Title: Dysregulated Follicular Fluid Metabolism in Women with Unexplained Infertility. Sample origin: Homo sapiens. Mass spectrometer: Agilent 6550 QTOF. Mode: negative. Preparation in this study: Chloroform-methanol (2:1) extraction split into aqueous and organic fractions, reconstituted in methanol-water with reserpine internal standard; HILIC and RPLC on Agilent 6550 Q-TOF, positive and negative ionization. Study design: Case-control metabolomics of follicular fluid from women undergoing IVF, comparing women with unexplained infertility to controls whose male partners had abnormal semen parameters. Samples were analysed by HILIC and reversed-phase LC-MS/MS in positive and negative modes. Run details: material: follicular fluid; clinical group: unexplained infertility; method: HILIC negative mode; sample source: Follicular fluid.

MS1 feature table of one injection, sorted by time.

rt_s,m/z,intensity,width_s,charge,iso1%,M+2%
221,291.097,1.7e3,110,-,-,-
221,170.830,1.4e3,64,-,-,-
221,288.063,1.4e3,114,-,-,-
221,171.016,1.2e3,77,-,-,-
221,137.027,1.1e3,33,-,-,-
221,649.013,1.1e3,49,-,-,-
221,825.013,1.0e3,26,-,-,-
221,357.085,1.0e3,67,-,-,-
221,202.051,9.7e2,60,-,-,-
221,643.008,9.2e2,33,-,-,-
224,359.098,1.6e3,143,-,-,-
224,219.842,1.5e3,43,-,-,-
224,486.220,1.4e3,59,-,-,-
224,136.860,1.3e3,85,-,-,-
224,414.140,1.2e3,55,-,-,-
224,331.098,1.0e3,30,-,-,-
224,471.162,9.7e2,22,-,-,-
224,367.239,7.1e2,22,-,-,-
227,152.033,1.4e3,153,-,-,-
227,727.015,1.2e3,91,-,-,-
227,267.141,1.1e3,35,-,-,-
227,838.935,9.2e2,24,-,-,-
227,633.014,9.2e2,21,-,-,-
230,400.126,1.6e3,100,-,-,-
230,123.899,1.5e3,95,-,-,-
230,565.440,1.5e3,144,-,-,-
230,329.089,1.4e3,87,-,-,-
230,317.089,1.2e3,59,-,-,-
230,735.022,9.9e2,30,-,-,-
230,657.012,9.7e2,62,-,-,-
234,346.086,1.6e3,110,-,-,-
234,388.126,1.2e3,75,-,-,-
234,701.014,1.1e3,71,-,-,-
234,371.103,9.8e2,37,-,-,-
237,137.031,1.7e3,23,-,-,-
237,337.200,1.5e3,139,-,-,-
237,644.239,1.3e3,81,-,-,-
237,719.011,1.2e3,59,-,-,-
237,779.020,1.1e3,52,-,-,-
237,441.098,1.1e3,52,-,-,-
237,423.086,1.0e3,57,-,-,-
237,627.012,9.9e2,23,-,-,-
237,117.017,9.4e2,28,-,-,-
237,389.112,9.3e2,47,-,-,-
237,203.053,9.0e2,29,-,-,-
241,669.451,1.1e3,37,-,-,-
241,868.034,8.6e2,25,-,-,-
242,164.833,1.4e3,50,-,-,-
242,689.023,1.2e3,22,-,-,-
242,483.362,1.2e3,19,-,-,-
242,729.015,1.0e3,52,-,-,-
242,697.018,9.9e2,37,-,-,-
245,111.006,1.6e3,115,-,-,-
245,489.272,1.1e3,38,-,-,-
245,170.986,1.1e3,41,-,-,-
249,294.178,1.2e3,90,-,-,-
249,841.584,1.2e3,12,-,-,-
249,421.221,1.1e3,19,-,-,-
249,309.115,1.1e3,51,-,-,-
253,879.571,1.7e3,32,-,-,-
253,877.563,1.6e3,25,-,-,-
253,763.028,1.5e3,35,-,-,-
253,819.019,1.4e3,129,-,-,-
259,823.020,1.7e3,64,-,-,-
259,629.007,1.0e3,42,-,-,-
264,697.011,1.3e3,67,-,-,-
264,986.039,1.3e3,62,-,-,-
264,872.027,1.2e3,37,-,-,-
264,772.023,1.0e3,24,-,-,-
269,855.024,1.7e3,232,-,-,-
269,569.470,1.4e3,25,-,-,-
269,934.029,1.3e3,33,-,-,-
269,854.574,1.2e3,46,-,-,-
269,649.014,1.2e3,33,-,-,-
275,803.549,1.6e3,84,-,-,-
275,862.028,1.1e3,36,-,-,-
275,892.034,1.1e3,43,-,-,-
283,723.014,1.5e3,95,-,-,-
289,954.037,1.4e3,54,-,-,-
289,952.032,1.4e3,71,-,-,-
289,593.007,9.9e2,17,-,-,-
292,970.044,1.7e3,102,-,-,-
292,992.047,1.6e3,100,-,-,-
292,807.025,1.5e3,64,-,-,-
292,473.343,1.4e3,9,-,-,-
292,914.034,1.4e3,69,-,-,-
292,688.026,1.0e3,35,-,-,-
294,882.035,1.6e3,93,-,-,-
294,908.038,1.5e3,105,-,-,-
294,978.044,1.5e3,46,-,-,-
294,912.035,1.4e3,86,-,-,-
294,170.986,1.2e3,60,-,-,-
294,646.020,1.1e3,36,-,-,-
294,622.019,9.7e2,21,-,-,-
294,563.014,9.5e2,16,-,-,-
295,755.029,1.7e3,111,-,-,-
295,779.034,1.7e3,60,-,-,-
295,691.022,1.7e3,82,-,-,-
295,804.036,1.5e3,62,-,-,-
295,892.041,1.5e3,52,-,-,-
295,994.046,1.5e3,107,-,-,-
295,918.036,1.5e3,50,-,-,-
295,936.044,1.4e3,91,-,-,-
295,605.399,1.3e3,7,-,-,-
295,195.048,1.3e3,29,-,-,-
295,595.013,1.3e3,70,-,-,-
295,649.017,1.2e3,18,-,-,-
295,827.552,1.1e3,34,-,-,-
296,942.044,1.6e3,94,-,-,-
296,930.045,1.6e3,113,-,-,-
296,910.044,1.5e3,58,-,-,-
296,637.018,1.5e3,70,-,-,-
296,986.049,1.5e3,48,-,-,-
296,647.013,1.5e3,79,-,-,-
296,764.032,1.4e3,81,-,-,-
296,940.041,1.4e3,77,-,-,-
296,483.363,1.3e3,16,-,-,-
296,770.027,1.2e3,30,-,-,-
298,675.019,1.7e3,96,-,-,-
298,816.037,1.7e3,69,-,-,-
298,840.037,1.6e3,102,-,-,-
298,894.040,1.6e3,112,-,-,-
298,972.045,1.6e3,110,-,-,-
298,958.047,1.6e3,94,-,-,-
298,623.016,1.6e3,95,-,-,-
298,788.034,1.5e3,84,-,-,-
298,679.023,1.5e3,75,-,-,-
298,772.034,1.4e3,61,-,-,-
298,780.038,1.4e3,56,-,-,-
298,754.028,1.3e3,71,-,-,-
298,581.005,1.2e3,21,-,-,-
298,585.355,1.1e3,11,-,-,-
298,718.024,1.1e3,19,-,-,-
298,632.018,1.0e3,28,-,-,-
298,346.087,1.0e3,21,-,-,-
298,569.008,9.6e2,16,-,-,-
298,822.548,8.6e2,9,-,-,-
299,699.022,1.7e3,137,-,-,-
299,980.049,1.6e3,88,-,-,-
299,852.035,1.6e3,77,-,-,-
299,950.048,1.6e3,43,-,-,-
299,928.043,1.6e3,111,-,-,-
299,653.018,1.6e3,92,-,-,-
299,693.023,1.5e3,72,-,-,-
299,832.036,1.5e3,86,-,-,-
299,884.038,1.5e3,42,-,-,-
299,810.035,1.5e3,68,-,-,-
299,962.043,1.5e3,101,-,-,-
299,876.038,1.5e3,101,-,-,-
299,766.033,1.5e3,58,-,-,-
299,669.015,1.4e3,12,-,-,-
299,742.032,1.4e3,84,-,-,-
299,685.019,1.3e3,81,-,-,-
299,990.046,1.3e3,38,-,-,-
299,594.478,1.2e3,10,-,-,-
299,670.023,1.2e3,45,-,-,-
299,850.547,1.1e3,30,1,79,-
299,535.002,1.1e3,15,-,-,-
302,759.022,1.7e3,140,1,75,-
302,838.039,1.7e3,63,-,-,-
302,697.023,1.5e3,46,-,-,-
302,946.036,1.5e3,83,-,-,-
302,916.043,1.5e3,86,-,-,-
302,960.045,1.4e3,102,-,-,-
302,948.050,1.4e3,56,-,-,-
302,756.030,1.3e3,109,-,-,-
302,676.025,1.2e3,29,-,-,-
302,682.024,1.2e3,37,-,-,-
302,794.532,1.2e3,21,-,-,-
302,650.020,1.1e3,12,-,-,-
302,690.017,1.1e3,15,-,-,-
302,198.805,9.1e2,23,-,-,-
304,671.020,1.5e3,113,1,63,-
304,818.037,1.5e3,94,-,-,-
304,661.019,1.5e3,134,-,-,-
304,806.034,1.5e3,74,-,-,-
304,946.049,1.5e3,51,-,-,-
304,918.048,1.5e3,41,-,-,-
304,778.034,1.5e3,72,-,-,-
304,984.045,1.4e3,110,-,-,-
304,762.035,1.4e3,78,-,-,-
304,714.027,1.3e3,52,-,-,-
304,692.029,1.3e3,65,-,-,-
304,168.980,1.2e3,21,-,-,-
304,567.008,1.1e3,24,-,-,-
304,656.027,1.0e3,75,-,-,-
304,579.011,9.9e2,24,-,-,-
304,555.008,9.8e2,18,-,-,-
304,539.007,8.5e2,12,-,-,-
305,857.039,1.7e3,42,-,-,-
305,800.034,1.7e3,95,-,-,-
305,920.047,1.6e3,50,-,-,-
305,848.036,1.6e3,108,-,-,-
305,976.046,1.6e3,74,-,-,-
305,860.032,1.6e3,70,-,-,-
305,677.017,1.5e3,132,-,-,-
305,954.049,1.5e3,55,-,-,-
305,868.037,1.5e3,67,-,-,-
305,782.034,1.3e3,53,-,-,-
305,712.027,1.3e3,39,-,-,-
